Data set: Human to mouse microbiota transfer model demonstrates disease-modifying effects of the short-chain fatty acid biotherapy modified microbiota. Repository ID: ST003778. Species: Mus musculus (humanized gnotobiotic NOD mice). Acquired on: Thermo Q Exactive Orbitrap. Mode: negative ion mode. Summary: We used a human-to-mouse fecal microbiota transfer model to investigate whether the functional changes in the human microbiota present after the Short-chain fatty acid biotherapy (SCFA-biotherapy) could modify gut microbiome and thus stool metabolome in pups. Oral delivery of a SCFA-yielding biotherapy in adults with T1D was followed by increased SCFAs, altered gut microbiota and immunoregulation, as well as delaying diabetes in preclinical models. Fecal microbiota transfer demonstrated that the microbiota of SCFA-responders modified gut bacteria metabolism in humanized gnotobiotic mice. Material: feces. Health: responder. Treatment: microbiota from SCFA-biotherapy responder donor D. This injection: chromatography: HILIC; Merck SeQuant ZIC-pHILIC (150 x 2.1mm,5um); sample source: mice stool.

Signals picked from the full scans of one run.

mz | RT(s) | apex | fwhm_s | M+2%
315.065 | 525 | 1.8e6 | 15 | -
298.093 | 525 | 1.6e6 | 15 | -
149.072 | 525 | 1.1e6 | 21 | -
221.093 | 525 | 5.4e5 | 34 | -
218.013 | 525 | 3.9e5 | 13 | -
231.033 | 525 | 3.8e5 | 18 | -
207.050 | 525 | 3.8e5 | 14 | -
380.098 | 526 | 9.7e5 | 24 | -
179.082 | 526 | 9.1e5 | 20 | -
131.035 | 526 | 6.8e5 | 26 | -
273.109 | 526 | 5.6e5 | 30 | -
276.109 | 527 | 6.2e5 | 21 | -
203.092 | 527 | 4.7e5 | 88 | -
182.082 | 527 | 4.4e5 | 19 | -
227.104 | 527 | 3.9e5 | 36 | -
193.061 | 527 | 3.4e5 | 7 | -
206.046 | 528 | 2.4e6 | 15 | -
215.129 | 528 | 1.4e6 | 13 | -
328.070 | 528 | 7.3e5 | 16 | -
164.035 | 528 | 3.8e5 | 17 | -
296.077 | 529 | 5.1e5 | 27 | -
204.033 | 529 | 4.4e5 | 25 | -
183.092 | 529 | 3.2e5 | 10 | -
107.061 | 530 | 5.3e5 | 15 | -
116.017 | 530 | 4.7e5 | 15 | -
421.161 | 530 | 4.3e5 | 40 | -
355.149 | 531 | 1.1e6 | 21 | -
157.087 | 531 | 1.0e6 | 42 | -
205.017 | 531 | 7.8e5 | 15 | -
225.112 | 531 | 4.9e5 | 77 | -
401.108 | 531 | 4.2e5 | 27 | -
328.103 | 531 | 3.9e5 | 51 | -
331.102 | 532 | 9.9e5 | 28 | -
272.113 | 532 | 7.5e5 | 54 | -
99.045 | 532 | 6.5e5 | 53 | -
308.078 | 532 | 5.0e5 | 13 | -
108.021 | 532 | 4.6e5 | 10 | -
323.077 | 532 | 3.6e5 | 22 | -
175.025 | 533 | 1.8e6 | 16 | -
219.051 | 533 | 1.3e6 | 31 | -
358.112 | 533 | 7.4e5 | 19 | -
331.150 | 533 | 6.4e5 | 22 | -
160.040 | 533 | 4.3e5 | 15 | -
465.151 | 533 | 4.0e5 | 22 | -
302.124 | 533 | 3.5e5 | 17 | -
163.061 | 533 | 2.8e6 | 51 | -
283.141 | 533 | 2.4e6 | 16 | -
160.007 | 533 | 1.9e6 | 17 | -
154.062 | 533 | 1.6e6 | 22 | -
217.083 | 533 | 1.4e6 | 59 | -
202.029 | 533 | 1.0e6 | 14 | -
376.151 | 533 | 6.3e5 | 78 | -
494.140 | 533 | 4.9e5 | 15 | -
183.077 | 533 | 4.0e5 | 26 | -
382.115 | 533 | 3.9e5 | 23 | -
857.175 | 533 | 3.8e5 | 14 | -
213.124 | 533 | 3.7e5 | 33 | -
366.120 | 533 | 3.6e5 | 25 | -
139.003 | 533 | 3.4e5 | 14 | -
233.066 | 534 | 2.6e6 | 25 | -
255.098 | 534 | 2.0e6 | 19 | -
165.030 | 534 | 4.8e5 | 27 | -
304.151 | 534 | 4.6e5 | 25 | -
221.066 | 535 | 3.2e6 | 25 | -
162.049 | 535 | 3.0e6 | 20 | -
428.085 | 535 | 8.8e5 | 18 | -
447.093 | 535 | 4.5e5 | 18 | -
205.035 | 535 | 4.5e5 | 18 | -
251.103 | 535 | 3.5e5 | 19 | -
275.091 | 535 | 3.2e5 | 11 | -
281.066 | 536 | 1.2e6 | 18 | -
109.029 | 536 | 1.0e6 | 23 | -
169.070 | 536 | 6.5e5 | 17 | -
346.114 | 536 | 6.4e5 | 18 | -
260.023 | 536 | 5.0e5 | 25 | -
339.131 | 536 | 4.3e5 | 16 | -
329.114 | 536 | 4.1e5 | 12 | -
316.083 | 536 | 3.3e5 | 12 | -
188.056 | 537 | 2.7e6 | 31 | -
236.079 | 537 | 5.0e5 | 18 | -
264.018 | 537 | 4.3e5 | 25 | -
207.066 | 537 | 3.8e5 | 15 | -
289.092 | 538 | 2.1e6 | 32 | -
300.121 | 538 | 6.1e5 | 25 | -
329.087 | 538 | 3.9e5 | 22 | -
148.070 | 538 | 3.8e5 | 25 | -
144.030 | 539 | 1.4e6 | 15 | -
193.017 | 539 | 8.4e5 | 30 | -
198.023 | 539 | 5.4e5 | 15 | -
105.055 | 539 | 5.0e5 | 16 | -
254.115 | 539 | 4.8e5 | 25 | -
443.090 | 539 | 4.4e5 | 15 | -
304.614 | 539 | 3.5e5 | 23 | -
145.066 | 540 | 1.5e6 | 15 | -
298.106 | 540 | 1.0e6 | 18 | -
242.013 | 540 | 5.8e5 | 16 | -
354.118 | 540 | 3.4e5 | 12 | -
368.098 | 541 | 4.7e5 | 36 | -
228.135 | 541 | 4.4e5 | 19 | -
273.134 | 541 | 3.6e5 | 6 | -
382.162 | 542 | 1.2e6 | 23 | -
461.108 | 542 | 4.2e5 | 21 | -
335.124 | 542 | 3.7e5 | 19 | -
377.102 | 542 | 3.2e5 | 30 | -
243.051 | 543 | 6.2e5 | 32 | -
177.077 | 543 | 5.4e5 | 32 | -
197.082 | 543 | 4.5e5 | 17 | -
179.056 | 543 | 4.0e5 | 37 | -
283.046 | 543 | 3.9e5 | 40 | -
143.071 | 543 | 3.7e5 | 39 | -
563.140 | 543 | 3.7e5 | 19 | -
414.085 | 543 | 3.3e5 | 16 | -
177.040 | 544 | 2.1e6 | 18 | -
142.051 | 544 | 1.6e6 | 65 | -
141.056 | 544 | 7.1e5 | 61 | -
227.012 | 544 | 4.7e5 | 25 | -
234.077 | 544 | 3.6e5 | 5 | -
129.019 | 544 | 2.8e6 | 18 | -
267.110 | 544 | 1.4e6 | 16 | -
243.087 | 544 | 1.4e6 | 32 | -
232.028 | 544 | 9.2e5 | 40 | -
229.098 | 544 | 8.9e5 | 22 | -
330.116 | 544 | 7.2e5 | 30 | -
130.051 | 544 | 5.4e5 | 33 | -
169.062 | 544 | 4.6e5 | 38 | -
156.041 | 544 | 3.7e5 | 15 | -
184.044 | 545 | 8.0e5 | 16 | -
343.102 | 546 | 1.0e6 | 25 | -
557.140 | 546 | 8.1e5 | 20 | -
301.051 | 546 | 3.6e5 | 15 | -
209.056 | 546 | 3.3e5 | 9 | -
127.051 | 546 | 3.3e5 | 10 | -
209.082 | 547 | 2.0e6 | 15 | -
347.124 | 547 | 7.7e5 | 28 | -
486.209 | 547 | 3.7e5 | 65 | -
369.141 | 547 | 3.4e5 | 15 | -
262.083 | 548 | 2.4e6 | 18 | -
166.051 | 548 | 2.0e6 | 20 | -
149.081 | 548 | 4.3e5 | 13 | -
274.058 | 548 | 3.8e5 | 19 | -
415.173 | 548 | 3.4e5 | 15 | -
155.035 | 549 | 1.0e6 | 37 | -
247.028 | 549 | 7.6e5 | 13 | -
256.130 | 549 | 5.8e5 | 14 | -
240.099 | 549 | 5.4e5 | 53 | -
437.155 | 549 | 4.8e5 | 34 | -
216.060 | 549 | 4.2e5 | 19 | -
314.122 | 550 | 7.4e5 | 19 | -
399.141 | 550 | 5.9e5 | 30 | -
294.146 | 550 | 5.2e5 | 16 | -
207.087 | 551 | 1.9e6 | 23 | -
156.030 | 551 | 1.8e6 | 15 | -
269.150 | 551 | 9.7e5 | 14 | -
120.045 | 551 | 6.7e5 | 15 | -
342.118 | 551 | 4.0e5 | 31 | -
344.182 | 551 | 3.5e5 | 34 | -
276.100 | 551 | 3.2e5 | 16 | -
234.063 | 552 | 2.2e6 | 15 | -
303.072 | 552 | 1.4e6 | 26 | -
117.056 | 552 | 1.2e6 | 70 | -
148.077 | 552 | 1.2e6 | 15 | -
178.018 | 552 | 9.8e5 | 15 | -
263.034 | 552 | 9.4e5 | 15 | -
211.028 | 552 | 9.1e5 | 15 | -
585.054 | 552 | 7.5e5 | 17 | -
431.096 | 552 | 7.5e5 | 12 | -
268.560 | 552 | 5.7e5 | 16 | -
599.150 | 552 | 5.5e5 | 40 | -
432.098 | 552 | 3.5e5 | 16 | -
284.090 | 552 | 3.3e5 | 15 | -
514.326 | 552 | 3.2e5 | 28 | -
206.046 | 553 | 2.0e6 | 16 | -
292.024 | 553 | 1.1e6 | 14 | -
254.981 | 553 | 7.9e5 | 15 | -
221.013 | 553 | 7.4e5 | 14 | -
349.140 | 553 | 3.4e5 | 22 | -
537.124 | 554 | 1.7e6 | 16 | -
248.114 | 554 | 1.2e6 | 15 | -
329.067 | 554 | 8.1e5 | 17 | -
112.040 | 554 | 6.7e5 | 31 | -
178.087 | 554 | 3.8e5 | 18 | -
249.061 | 554 | 3.2e5 | 24 | -
191.002 | 554 | 8.8e5 | 17 | -
213.040 | 554 | 8.6e5 | 37 | -
268.059 | 555 | 1.4e6 | 16 | -
236.104 | 555 | 1.4e6 | 18 | -
307.049 | 555 | 1.2e6 | 17 | -
371.218 | 555 | 9.6e5 | 44 | -
530.128 | 555 | 8.5e5 | 19 | -
280.094 | 555 | 5.0e5 | 25 | -
207.050 | 555 | 4.7e5 | 39 | -
270.071 | 555 | 4.1e5 | 24 | -
123.032 | 555 | 3.9e5 | 39 | -
134.047 | 556 | 1.9e6 | 15 | -
174.056 | 556 | 1.7e6 | 15 | -
191.056 | 556 | 1.5e6 | 32 | -
210.041 | 556 | 7.5e5 | 16 | -
404.195 | 556 | 7.3e5 | 16 | -
291.054 | 556 | 6.5e5 | 15 | -
267.098 | 556 | 4.9e5 | 38 | -
122.061 | 556 | 4.0e5 | 35 | -
272.089 | 556 | 3.8e5 | 19 | -
292.140 | 557 | 1.8e6 | 20 | -
282.110 | 557 | 1.3e6 | 65 | -
195.077 | 557 | 7.8e5 | 25 | -
538.127 | 557 | 4.9e5 | 18 | -
251.113 | 557 | 4.0e5 | 10 | -
401.167 | 557 | 3.7e5 | 35 | -
129.056 | 557 | 3.6e5 | 29 | -
97.029 | 557 | 3.6e5 | 30 | -
184.061 | 558 | 2.2e6 | 20 | -
223.064 | 558 | 1.6e6 | 29 | -
238.083 | 558 | 1.6e6 | 17 | -
253.083 | 558 | 1.2e6 | 15 | -
138.056 | 558 | 1.1e6 | 21 | -
327.132 | 558 | 1.1e6 | 17 | -
179.046 | 558 | 9.8e5 | 15 | -
239.103 | 558 | 9.5e5 | 18 | -
251.023 | 558 | 8.7e5 | 15 | -
167.002 | 558 | 7.0e5 | 13 | -
173.093 | 558 | 6.4e5 | 23 | -
388.172 | 558 | 5.0e5 | 55 | -
387.140 | 558 | 4.7e5 | 63 | -
261.087 | 558 | 4.1e5 | 24 | -
282.061 | 558 | 4.0e5 | 25 | -
251.052 | 558 | 3.3e5 | 9 | -
359.098 | 559 | 7.2e5 | 35 | -
332.098 | 559 | 7.1e5 | 18 | -
325.092 | 559 | 5.6e5 | 37 | -
403.124 | 559 | 4.0e5 | 31 | -
356.182 | 559 | 3.5e5 | 33 | -
237.088 | 559 | 3.4e5 | 24 | -
268.094 | 560 | 1.7e6 | 39 | -
235.070 | 560 | 9.6e5 | 19 | -
191.082 | 560 | 7.6e5 | 17 | -
390.049 | 560 | 7.1e5 | 14 | -
267.135 | 560 | 5.2e5 | 35 | -
216.078 | 560 | 4.3e5 | 15 | -
375.129 | 560 | 4.0e5 | 27 | -
293.143 | 560 | 3.2e5 | 9 | -
273.061 | 561 | 2.2e6 | 17 | -
222.974 | 561 | 1.4e6 | 15 | -
503.164 | 561 | 1.3e6 | 10 | -
212.093 | 561 | 7.1e5 | 29 | -
248.056 | 561 | 6.7e5 | 16 | -
428.178 | 561 | 5.5e5 | 44 | -
345.178 | 561 | 5.4e5 | 20 | -
525.145 | 561 | 4.9e5 | 6 | -
204.033 | 561 | 4.7e5 | 26 | -
345.130 | 561 | 4.5e5 | 25 | -
370.113 | 561 | 3.5e5 | 31 | -
335.060 | 562 | 2.5e6 | 15 | -
135.031 | 562 | 1.3e6 | 14 | -
341.134 | 562 | 7.0e5 | 34 | -
273.097 | 562 | 3.2e5 | 12 | -
337.077 | 563 | 7.0e5 | 14 | -
266.103 | 563 | 6.6e5 | 17 | -
180.033 | 563 | 5.5e5 | 37 | -
381.130 | 563 | 5.5e5 | 41 | -
200.064 | 563 | 4.3e5 | 30 | -
495.119 | 563 | 3.4e5 | 13 | -
273.134 | 563 | 3.3e5 | 5 | -
174.077 | 564 | 1.5e6 | 70 | -
251.057 | 564 | 1.1e6 | 24 | -
374.157 | 564 | 9.8e5 | 33 | -
150.056 | 564 | 9.6e5 | 34 | -
333.080 | 564 | 4.6e5 | 15 | -
365.135 | 564 | 3.8e5 | 24 | -
799.170 | 564 | 3.5e5 | 19 | -
227.023 | 564 | 3.2e5 | 25 | -
598.148 | 564 | 2.1e6 | 65 | -
223.108 | 564 | 1.7e6 | 20 | -
103.040 | 564 | 8.1e5 | 31 | -
214.035 | 564 | 7.2e5 | 31 | -
116.071 | 564 | 6.0e5 | 30 | -
181.098 | 564 | 5.4e5 | 20 | -
257.045 | 564 | 4.0e5 | 23 | -
371.076 | 565 | 1.5e6 | 11 | -
308.085 | 565 | 1.2e6 | 16 | -
267.047 | 565 | 9.7e5 | 18 | -
372.189 | 565 | 8.4e5 | 25 | -
123.056 | 565 | 5.6e5 | 26 | -
407.111 | 565 | 5.1e5 | 27 | -
316.034 | 565 | 4.1e5 | 11 | -
287.150 | 565 | 3.9e5 | 12 | -
358.198 | 565 | 3.8e5 | 12 | -
332.077 | 566 | 1.9e6 | 17 | -
121.029 | 566 | 1.9e6 | 17 | -
121.058 | 566 | 1.4e6 | 16 | -
301.140 | 566 | 1.1e6 | 25 | -
240.028 | 566 | 6.8e5 | 16 | -
353.171 | 566 | 5.5e5 | 21 | -
392.145 | 566 | 5.1e5 | 25 | -
215.067 | 566 | 4.4e5 | 74 | -
164.035 | 566 | 3.9e5 | 18 | -
326.088 | 566 | 3.8e5 | 45 | -
213.051 | 567 | 1.8e6 | 19 | -
204.051 | 567 | 1.7e6 | 23 | -
377.156 | 567 | 4.2e5 | 21 | -
339.131 | 567 | 3.8e5 | 46 | -
153.037 | 568 | 5.3e5 | 19 | -
334.141 | 568 | 3.8e5 | 49 | -
222.088 | 568 | 3.5e5 | 11 | -
126.019 | 569 | 2.5e6 | 15 | -
323.136 | 569 | 1.7e6 | 25 | -
213.088 | 569 | 1.5e6 | 17 | -
275.071 | 569 | 1.3e6 | 25 | -
123.045 | 569 | 1.2e6 | 19 | -
399.081 | 569 | 1.1e6 | 22 | -
285.061 | 569 | 7.2e5 | 56 | -
214.119 | 569 | 4.3e5 | 9 | -
277.078 | 569 | 3.6e5 | 19 | -
201.051 | 570 | 1.1e6 | 17 | -
163.040 | 570 | 4.6e5 | 15 | -
284.113 | 570 | 4.5e5 | 73 | -
225.040 | 570 | 4.4e5 | 19 | -
201.023 | 570 | 4.2e5 | 17 | -
386.110 | 570 | 4.0e5 | 11 | -
304.049 | 570 | 3.7e5 | 35 | -
112.051 | 570 | 3.2e5 | 17 | -
264.087 | 570 | 3.2e5 | 10 | -
246.098 | 571 | 3.0e6 | 36 | -
255.087 | 571 | 2.4e6 | 21 | -
221.045 | 571 | 1.1e6 | 16 | -
357.119 | 571 | 7.1e5 | 23 | -
185.105 | 571 | 5.2e5 | 45 | -
249.098 | 571 | 4.9e5 | 60 | -
500.169 | 571 | 3.9e5 | 22 | -
428.588 | 571 | 3.6e5 | 16 | -
428.086 | 571 | 3.3e5 | 12 | -
403.172 | 572 | 1.6e6 | 68 | -
135.045 | 572 | 6.6e5 | 16 | -
177.569 | 572 | 5.3e5 | 20 | -
228.051 | 572 | 3.3e5 | 14 | -
151.040 | 573 | 7.4e5 | 15 | -
173.064 | 573 | 6.4e5 | 34 | -
271.130 | 573 | 5.3e5 | 55 | -
164.058 | 574 | 2.9e6 | 14 | -
499.166 | 574 | 1.7e6 | 23 | -
145.050 | 574 | 1.3e6 | 38 | -
110.024 | 574 | 6.6e5 | 16 | -
350.108 | 574 | 5.0e5 | 29 | -
313.115 | 574 | 5.0e5 | 28 | -
334.104 | 574 | 4.5e5 | 15 | -
307.129 | 574 | 2.0e6 | 17 | -
208.028 | 574 | 1.9e6 | 16 | -
306.101 | 574 | 9.2e5 | 18 | -
276.050 | 574 | 7.6e5 | 24 | -
290.144 | 574 | 7.6e5 | 17 | -
107.050 | 574 | 5.9e5 | 14 | -
279.135 | 574 | 5.9e5 | 11 | -
351.155 | 574 | 4.7e5 | 25 | -
336.109 | 574 | 3.2e5 | 17 | -
162.023 | 575 | 1.7e6 | 24 | -
190.072 | 575 | 1.1e6 | 67 | -
187.025 | 575 | 1.0e6 | 15 | -
302.086 | 575 | 9.4e5 | 49 | -
125.035 | 575 | 8.2e5 | 16 | -
389.109 | 575 | 3.8e5 | 18 | -
118.051 | 575 | 3.4e5 | 14 | -
225.051 | 575 | 3.3e5 | 19 | -
233.012 | 576 | 1.2e6 | 14 | -
210.088 | 576 | 4.7e5 | 18 | -
180.981 | 576 | 4.2e5 | 19 | -
404.174 | 576 | 3.5e5 | 11 | -
434.167 | 576 | 3.4e5 | 11 | -
248.078 | 576 | 3.2e5 | 10 | -
175.025 | 577 | 2.2e6 | 17 | -
356.146 | 577 | 1.3e6 | 44 | -
209.055 | 577 | 1.2e6 | 15 | -
100.004 | 577 | 4.4e5 | 16 | -
413.165 | 577 | 4.0e5 | 25 | -
300.108 | 577 | 3.7e5 | 15 | -
273.088 | 578 | 8.2e5 | 12 | -
139.051 | 578 | 8.2e5 | 16 | -
261.098 | 578 | 4.7e5 | 37 | -
383.157 | 578 | 4.7e5 | 85 | -
449.130 | 578 | 4.5e5 | 30 | -
246.061 | 578 | 3.9e5 | 15 | -
386.204 | 578 | 3.5e5 | 11 | -
570.136 | 578 | 3.2e5 | 5 | -
133.050 | 579 | 2.9e6 | 36 | -
234.098 | 579 | 1.6e6 | 17 | -
191.002 | 579 | 1.3e6 | 16 | -
191.019 | 579 | 1.1e6 | 15 | -
203.103 | 579 | 9.4e5 | 32 | -
344.147 | 579 | 3.7e5 | 14 | -
390.131 | 579 | 3.4e5 | 17 | -
291.072 | 579 | 3.2e5 | 19 | -
198.088 | 580 | 1.2e6 | 24 | -
229.098 | 580 | 6.1e5 | 20 | -
326.123 | 580 | 4.7e5 | 30 | -
201.088 | 580 | 3.5e5 | 19 | -
239.067 | 580 | 3.5e5 | 30 | -
410.156 | 580 | 3.3e5 | 20 | -
206.013 | 581 | 6.4e5 | 24 | -
247.071 | 581 | 4.1e5 | 23 | -
335.124 | 581 | 3.5e5 | 19 | -
110.958 | 582 | 6.1e5 | 14 | -
298.092 | 582 | 5.0e5 | 61 | -
